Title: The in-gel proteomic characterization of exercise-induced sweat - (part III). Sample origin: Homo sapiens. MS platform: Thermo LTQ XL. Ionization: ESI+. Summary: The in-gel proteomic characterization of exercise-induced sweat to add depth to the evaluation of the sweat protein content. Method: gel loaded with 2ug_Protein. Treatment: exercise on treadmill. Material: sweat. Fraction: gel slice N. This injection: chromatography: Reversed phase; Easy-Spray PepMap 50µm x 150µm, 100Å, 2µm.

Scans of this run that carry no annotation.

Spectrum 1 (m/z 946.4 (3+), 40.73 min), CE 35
#mz | norm. int.
1036.0 | 1.00
1000.8 | 0.32
1026.4 | 0.30
1296.2 | 0.29
892.3 | 0.29
1000.0 | 0.26
882.8 | 0.26
1085.9 | 0.23
1165.2 | 0.19
893.0 | 0.19
1253.0 | 0.16
934.9 | 0.16
1209.0 | 0.16
1295.6 | 0.16

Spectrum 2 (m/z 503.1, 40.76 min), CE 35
#mz | norm. int.
281.1 | 1.00
485.1 | 0.28
415.1 | 0.27
341.0 | 0.12
466.9 | 0.10
298.8 | 0.09
221.1 | 0.09
484.4 | 0.08
408.8 | 0.06
389.0 | 0.03
486.4 | 0.03
483.3 | 0.03
265.2 | 0.03
458.6 | 0.03

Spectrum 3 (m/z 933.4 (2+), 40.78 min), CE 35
#mz | norm. int.
915.7 | 1.00
818.8 | 0.63
916.6 | 0.61
1376.5 | 0.58
1375.5 | 0.50
1288.8 | 0.34
904.0 | 0.34
914.9 | 0.34
809.7 | 0.33
987.7 | 0.32
1141.5 | 0.31
886.3 | 0.26
976.5 | 0.26
897.7 | 0.25

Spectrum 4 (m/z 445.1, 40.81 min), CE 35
#mz | norm. int.
429.1 | 1.00
427.0 | 0.43
341.1 | 0.16
426.4 | 0.15
385.9 | 0.08
351.0 | 0.07
331.2 | 0.06
398.8 | 0.05
435.7 | 0.05
400.5 | 0.05
425.1 | 0.04
408.8 | 0.04
354.5 | 0.04
401.2 | 0.03

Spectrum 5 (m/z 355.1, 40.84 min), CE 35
#mz | norm. int.
267.0 | 1.00
284.9 | 0.16
337.2 | 0.05
339.1 | 0.03

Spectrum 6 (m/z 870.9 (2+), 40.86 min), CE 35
#mz | norm. int.
816.9 | 1.00
839.1 | 0.74
853.2 | 0.51
715.7 | 0.41
852.2 | 0.36
1336.8 | 0.26
817.7 | 0.25
402.4 | 0.20
830.2 | 0.19
515.5 | 0.17
991.7 | 0.15
1106.9 | 0.15
628.6 | 0.15
828.6 | 0.14

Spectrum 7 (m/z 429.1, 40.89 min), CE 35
#mz | norm. int.
341.1 | 1.00
410.9 | 0.11
358.7 | 0.09
319.0 | 0.05
358.0 | 0.02

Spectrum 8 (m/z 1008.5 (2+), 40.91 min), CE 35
#mz | norm. int.
951.5 | 1.00
836.9 | 0.64
1045.5 | 0.45
932.6 | 0.40
1201.8 | 0.38
942.2 | 0.37
990.8 | 0.36
971.6 | 0.35
845.7 | 0.27
1090.2 | 0.26
894.3 | 0.19
1314.9 | 0.18
758.4 | 0.17
989.9 | 0.16

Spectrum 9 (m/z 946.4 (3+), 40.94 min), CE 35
#mz | norm. int.
1035.9 | 1.00
1026.4 | 0.78
892.3 | 0.77
1036.8 | 0.49
1295.9 | 0.49
882.5 | 0.44
883.3 | 0.42
1165.4 | 0.39
1296.8 | 0.33
990.7 | 0.29
1076.5 | 0.29
1252.2 | 0.29
934.7 | 0.27
928.9 | 0.26

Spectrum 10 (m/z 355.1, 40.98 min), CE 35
#mz | norm. int.
267.0 | 1.00
285.0 | 0.16
337.1 | 0.05
339.1 | 0.03
336.4 | 0.02

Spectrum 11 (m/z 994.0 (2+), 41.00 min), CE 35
#mz | norm. int.
919.2 | 1.00
1472.8 | 0.71
515.4 | 0.58
928.3 | 0.53
1385.8 | 0.53
1454.9 | 0.47
1386.9 | 0.41
910.7 | 0.39
976.6 | 0.34
1474.0 | 0.32
909.9 | 0.26
975.9 | 0.26
1298.9 | 0.24
853.7 | 0.22

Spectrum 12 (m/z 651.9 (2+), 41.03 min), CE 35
#mz | norm. int.
634.0 | 1.00
1102.6 | 0.92
633.1 | 0.89
446.3 | 0.49
559.4 | 0.43
759.7 | 0.41
591.9 | 0.36
874.6 | 0.33
593.0 | 0.31
987.8 | 0.29
1156.7 | 0.26
615.5 | 0.25
375.3 | 0.24
607.3 | 0.23

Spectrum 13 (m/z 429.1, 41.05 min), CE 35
#mz | norm. int.
341.0 | 1.00
358.6 | 0.10
411.2 | 0.06
318.9 | 0.06
410.4 | 0.04
357.5 | 0.02

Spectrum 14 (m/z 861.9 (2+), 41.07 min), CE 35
#mz | norm. int.
991.7 | 1.00
732.3 | 0.94
715.4 | 0.46
992.8 | 0.41
843.6 | 0.40
1496.8 | 0.40
1106.7 | 0.35
844.3 | 0.33
828.6 | 0.32
733.3 | 0.27
1480.0 | 0.26
845.3 | 0.20
830.0 | 0.20
816.7 | 0.19

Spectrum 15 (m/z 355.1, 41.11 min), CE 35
#mz | norm. int.
267.0 | 1.00
284.9 | 0.17
339.1 | 0.04
337.1 | 0.04

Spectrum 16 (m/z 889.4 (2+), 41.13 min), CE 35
#mz | norm. int.
535.4 | 1.00
777.6 | 0.99
871.3 | 0.86
422.3 | 0.70
870.5 | 0.69
648.5 | 0.60
1243.6 | 0.56
983.7 | 0.52
1356.8 | 0.49
876.9 | 0.46
1009.1 | 0.46
1090.7 | 0.37
877.6 | 0.33
1202.2 | 0.31

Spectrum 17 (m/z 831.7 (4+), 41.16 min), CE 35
#mz | norm. int.
1001.9 | 1.00
813.7 | 0.76
818.9 | 0.58
773.0 | 0.47
814.5 | 0.44
758.6 | 0.41
816.7 | 0.33
1058.1 | 0.32
759.7 | 0.29
1000.0 | 0.23
795.8 | 0.22
764.1 | 0.22
983.7 | 0.22
710.6 | 0.21

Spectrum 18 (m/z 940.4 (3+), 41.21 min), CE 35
#mz | norm. int.
1026.3 | 1.00
882.5 | 0.86
883.1 | 0.72
1075.9 | 0.62
922.1 | 0.59
1286.2 | 0.38
922.8 | 0.37
1156.0 | 0.37
990.7 | 0.36
1287.1 | 0.32
1243.0 | 0.27
1236.8 | 0.20
904.5 | 0.17
1199.0 | 0.17

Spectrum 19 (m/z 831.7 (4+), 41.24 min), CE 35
#mz | norm. int.
818.9 | 1.00
1001.9 | 0.96
813.6 | 0.72
758.5 | 0.58
814.6 | 0.55
773.0 | 0.52
759.7 | 0.36
1058.1 | 0.34
596.6 | 0.31
1284.1 | 0.29
605.6 | 0.28
818.1 | 0.26
798.4 | 0.26
1058.7 | 0.26

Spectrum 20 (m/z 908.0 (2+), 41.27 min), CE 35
#mz | norm. int.
1037.8 | 1.00
1038.7 | 0.38
760.4 | 0.31
1037.2 | 0.23
742.3 | 0.18
778.4 | 0.13
889.8 | 0.12
761.3 | 0.11
699.5 | 0.10
1324.7 | 0.10
890.5 | 0.10
1150.6 | 0.10
647.3 | 0.08
1237.6 | 0.08

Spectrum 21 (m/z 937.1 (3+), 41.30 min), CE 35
#mz | norm. int.
1026.1 | 1.00
1026.8 | 0.76
759.2 | 0.25
1017.3 | 0.24
836.5 | 0.22
919.2 | 0.21
882.6 | 0.16
1156.2 | 0.14
1021.9 | 0.12
920.1 | 0.11
1015.8 | 0.11
990.8 | 0.09
883.3 | 0.08
878.3 | 0.07

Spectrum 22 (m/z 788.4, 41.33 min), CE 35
#mz | norm. int.
657.3 | 1.00
639.2 | 0.76
769.8 | 0.42
770.6 | 0.35
756.2 | 0.19
411.3 | 0.16
524.1 | 0.13
558.3 | 0.13
751.6 | 0.12
752.4 | 0.12
673.7 | 0.10
771.5 | 0.09
729.7 | 0.09
743.5 | 0.09

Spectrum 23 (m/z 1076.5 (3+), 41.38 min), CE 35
#mz | norm. int.
1144.7 | 1.00
1042.8 | 0.88
1527.7 | 0.30
1307.8 | 0.28
1285.6 | 0.28
1477.2 | 0.27
1033.4 | 0.27
1329.8 | 0.26
961.1 | 0.24
1329.1 | 0.22
1034.1 | 0.22
1024.6 | 0.18
1391.7 | 0.18
1145.8 | 0.16

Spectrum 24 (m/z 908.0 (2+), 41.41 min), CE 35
#mz | norm. int.
1037.6 | 1.00
1038.7 | 0.40
760.4 | 0.21
778.4 | 0.18
742.3 | 0.15
890.3 | 0.12
699.3 | 0.11
761.5 | 0.10
1324.6 | 0.09
560.1 | 0.07
1325.8 | 0.07
673.5 | 0.06
827.8 | 0.06
647.4 | 0.06

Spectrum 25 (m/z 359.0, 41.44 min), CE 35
#mz | norm. int.
341.0 | 1.00
270.0 | 0.21
269.1 | 0.18
358.7 | 0.09
271.0 | 0.09
342.1 | 0.08
268.1 | 0.07
322.9 | 0.06
327.0 | 0.06
315.0 | 0.06
313.0 | 0.05
212.2 | 0.04
287.3 | 0.03
246.1 | 0.03

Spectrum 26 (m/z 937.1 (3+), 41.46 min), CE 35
#mz | norm. int.
836.6 | 1.00
919.6 | 0.60
1026.3 | 0.39
918.9 | 0.31
759.3 | 0.25
837.2 | 0.24
915.7 | 0.23
1156.9 | 0.21
917.5 | 0.19
920.7 | 0.18
1011.0 | 0.18
901.0 | 0.17
899.0 | 0.17
1331.8 | 0.17

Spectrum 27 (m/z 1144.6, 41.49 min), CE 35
#mz | norm. int.
1126.6 | 1.00
1127.6 | 0.93
1100.8 | 0.47
1114.9 | 0.35
1084.4 | 0.33
574.5 | 0.27
1114.1 | 0.25
658.7 | 0.20
883.8 | 0.18
1110.1 | 0.18
1048.3 | 0.15
1124.3 | 0.14
1078.4 | 0.14
487.4 | 0.13

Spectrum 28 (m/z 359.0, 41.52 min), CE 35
#mz | norm. int.
340.9 | 1.00
270.0 | 0.20
269.0 | 0.12
327.0 | 0.07
268.0 | 0.07
271.1 | 0.07
359.0 | 0.07
342.1 | 0.05
314.9 | 0.05
323.0 | 0.05
343.1 | 0.04
289.0 | 0.03
339.1 | 0.02
322.2 | 0.02

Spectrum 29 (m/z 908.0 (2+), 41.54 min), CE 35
#mz | norm. int.
1037.7 | 1.00
1038.7 | 0.44
760.4 | 0.24
1324.8 | 0.15
890.2 | 0.13
742.5 | 0.12
778.5 | 0.11
1151.7 | 0.09
1150.8 | 0.09
896.6 | 0.08
761.6 | 0.07
699.3 | 0.07
629.4 | 0.07
571.5 | 0.07

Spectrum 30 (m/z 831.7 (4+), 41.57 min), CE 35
#mz | norm. int.
1002.0 | 1.00
814.3 | 0.71
818.8 | 0.60
758.8 | 0.57
773.3 | 0.45
1284.3 | 0.36
379.8 | 0.31
813.4 | 0.27
597.2 | 0.26
1060.8 | 0.26
1058.9 | 0.26
882.8 | 0.26
1027.5 | 0.25
938.6 | 0.23
